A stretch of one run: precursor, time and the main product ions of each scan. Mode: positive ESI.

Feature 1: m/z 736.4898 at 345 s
**large (above 50% of base peak)** 437.192
**medium (10-50%)** 184.070 189.076 324.995 388.686 438.195 640.881
**small (below 10%)** 169.093 321.268 323.197 338.185 354.216 386.211 618.278

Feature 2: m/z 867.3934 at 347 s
**large (above 50% of base peak)** 453.167
**medium (10-50%)** 202.081 252.143 374.332 438.193 451.220 454.166 455.173 456.167 500.272 505.259 546.202 603.228 759.122

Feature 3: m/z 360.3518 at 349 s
**large (above 50% of base peak)** 298.306
**medium (10-50%)** 71.077 97.104 102.083 166.994 201.078 278.856 278.969 292.855 299.310 300.324 324.241 335.938 358.374

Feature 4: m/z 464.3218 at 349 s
**large (above 50% of base peak)** 211.800 223.133 295.127 307.144 308.282 310.314 364.212 391.271 400.235 407.171 420.249 422.262 453.066 462.415

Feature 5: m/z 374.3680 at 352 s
**large (above 50% of base peak)** 312.325
**medium (10-50%)** 112.984 121.058 129.085 150.107 152.019 162.948 169.062 222.940 229.288 251.060 276.896 313.319 356.338

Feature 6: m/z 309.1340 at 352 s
**large (above 50% of base peak)** 104.101 127.106 135.037
**medium (10-50%)** 116.967 121.008 136.053 136.927 146.996 152.992 200.870 208.923 210.967 235.191 266.930

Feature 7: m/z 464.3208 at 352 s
**large (above 50% of base peak)** 292.297
**medium (10-50%)** 150.058 173.009 193.126 193.187 240.095 267.086 287.011 293.299 311.320 390.275 407.108 411.841 462.375

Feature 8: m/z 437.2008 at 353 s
**large (above 50% of base peak)** 266.280
**medium (10-50%)** 267.282 284.292 284.320 287.892 303.119 364.266
**small (below 10%)** 98.975 155.076 246.029 304.119 311.842 391.145 419.210

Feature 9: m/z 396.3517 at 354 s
**large (above 50% of base peak)** 336.326
**medium (10-50%)** 116.063 119.079 146.112 151.137 181.016 184.070 185.040 252.051 294.877 302.878 331.225 338.336 380.345

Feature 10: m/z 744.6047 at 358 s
**large (above 50% of base peak)** 184.069
**medium (10-50%)** 87.993 130.007 185.070 259.948 352.318 378.798 399.217 437.192 470.094 480.338 518.859 540.313 742.567

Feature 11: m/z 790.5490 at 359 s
**large (above 50% of base peak)** 437.194
**medium (10-50%)** 104.105 160.086 177.116 212.803 256.292 377.309 378.334 438.194 439.191 469.211 527.309 562.805 605.541

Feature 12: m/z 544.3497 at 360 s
**large (above 50% of base peak)** 184.067 485.265
**medium (10-50%)** 86.089 104.102 121.056 146.975 194.995 207.990 341.303 353.722 461.263 485.318 486.268 492.078

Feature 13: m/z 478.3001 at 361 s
**large (above 50% of base peak)** 104.101 184.070
**medium (10-50%)** 109.095 111.112 181.020 240.094 243.831 251.748 269.275 337.279 339.287 354.366 387.996 437.350

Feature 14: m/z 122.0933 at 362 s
**large (above 50% of base peak)** 106.057
**medium (10-50%)** 107.062 108.067 108.727
**small (below 10%)** 107.624

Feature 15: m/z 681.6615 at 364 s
**large (above 50% of base peak)** 352.315
**medium (10-50%)** 104.101 209.125 211.097 333.238 353.319 354.305 354.326 396.351 397.344 438.195 493.748 515.299 623.136

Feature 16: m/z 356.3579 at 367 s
**large (above 50% of base peak)** 106.078 312.323 338.337
**medium (10-50%)** 107.084 136.913 153.120 184.069 211.241 257.091 312.358 315.336 326.898 339.339 340.355

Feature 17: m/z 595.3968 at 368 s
**large (above 50% of base peak)** 97.111 104.105 146.976 210.115 260.918 283.007 339.294 352.312 420.012 497.254 505.223 507.152 545.165 557.117

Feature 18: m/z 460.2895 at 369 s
**large (above 50% of base peak)** 215.008 286.198 292.301 311.107 312.335 417.237
**medium (10-50%)** 145.991 159.008 166.056 271.929 337.274 355.062 356.345 389.360

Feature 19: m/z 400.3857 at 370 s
**large (above 50% of base peak)** 338.339
**medium (10-50%)** 102.084 119.078 150.107 186.923 189.040 296.295 297.291 310.083 320.330 338.147 339.339 340.354 382.368

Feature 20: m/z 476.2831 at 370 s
**large (above 50% of base peak)** 313.269 433.231
**medium (10-50%)** 104.095 184.076 195.000 215.160 240.009 314.263 339.288 380.651 394.220 395.481 415.221 416.228

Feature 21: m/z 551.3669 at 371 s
**large (above 50% of base peak)** 184.068 219.174 251.227 341.299 412.277 461.259 462.253 524.174
**medium (10-50%)** 176.986 207.991 214.994 451.496 500.249 549.334

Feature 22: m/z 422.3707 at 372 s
**large (above 50% of base peak)** 110.097 168.104 184.067 231.078 246.988 261.054 293.131 314.069 319.288 340.864 358.367 381.226 419.267 420.269

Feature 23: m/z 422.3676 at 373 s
**large (above 50% of base peak)** 163.014 178.051 184.034 192.941 248.927 265.106 318.272 323.919 369.128 403.146 405.158 419.268 419.344 420.279

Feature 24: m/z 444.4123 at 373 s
**large (above 50% of base peak)** 338.336
**medium (10-50%)** 204.976 214.152 248.115 259.140 286.738 315.110 322.345 337.190 366.809 382.364 383.365 419.511 427.384

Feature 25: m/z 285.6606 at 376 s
**large (above 50% of base peak)** 104.103 112.983 137.125 184.068 192.950
**medium (10-50%)** 95.077 96.085 111.110 113.052 141.086 158.033 169.039 198.969 228.967

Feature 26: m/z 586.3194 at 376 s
**large (above 50% of base peak)** 317.659 459.249 460.258
**medium (10-50%)** 104.101 133.076 233.109 270.265 341.015 347.171 407.179 441.228 449.335 495.265 583.346

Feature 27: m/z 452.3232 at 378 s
**large (above 50% of base peak)** 281.297 298.311
**medium (10-50%)** 121.058 136.925 142.123 155.064 162.936 168.982 226.133 279.821 280.293 288.152 301.025 360.251

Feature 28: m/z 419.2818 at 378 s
**large (above 50% of base peak)** 356.353 419.281
**medium (10-50%)** 142.092 171.060 199.010 199.783 241.964 245.156 277.121 299.146 345.205 347.234 357.222 399.460

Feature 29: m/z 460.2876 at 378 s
**large (above 50% of base peak)** 176.986 417.233 419.248
**medium (10-50%)** 120.955 145.992 158.925 177.990 258.059 268.130 337.255 339.279 340.280 400.233 440.843

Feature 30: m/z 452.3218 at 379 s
**large (above 50% of base peak)** 280.298
**medium (10-50%)** 127.876 155.009 254.724 277.973 281.297 298.307 360.274 371.151 384.098 412.176 415.191 420.196 449.275

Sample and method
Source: Homo sapiens
Mass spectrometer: maXis
Preparation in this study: Sputum extracted sequentially with ethyl acetate then methanol, dried, redissolved in methanol; Bruker maXis qTOF, water/acetonitrile gradient with 0.1% formic acid, positive mode data-dependent MS/MS.
Sample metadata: clinical group: cystic fibrosis; extract: ethyl acetate then methanol; material: sputum
Dataset: Old Sputum Longitudinal
Tags: CF sputum
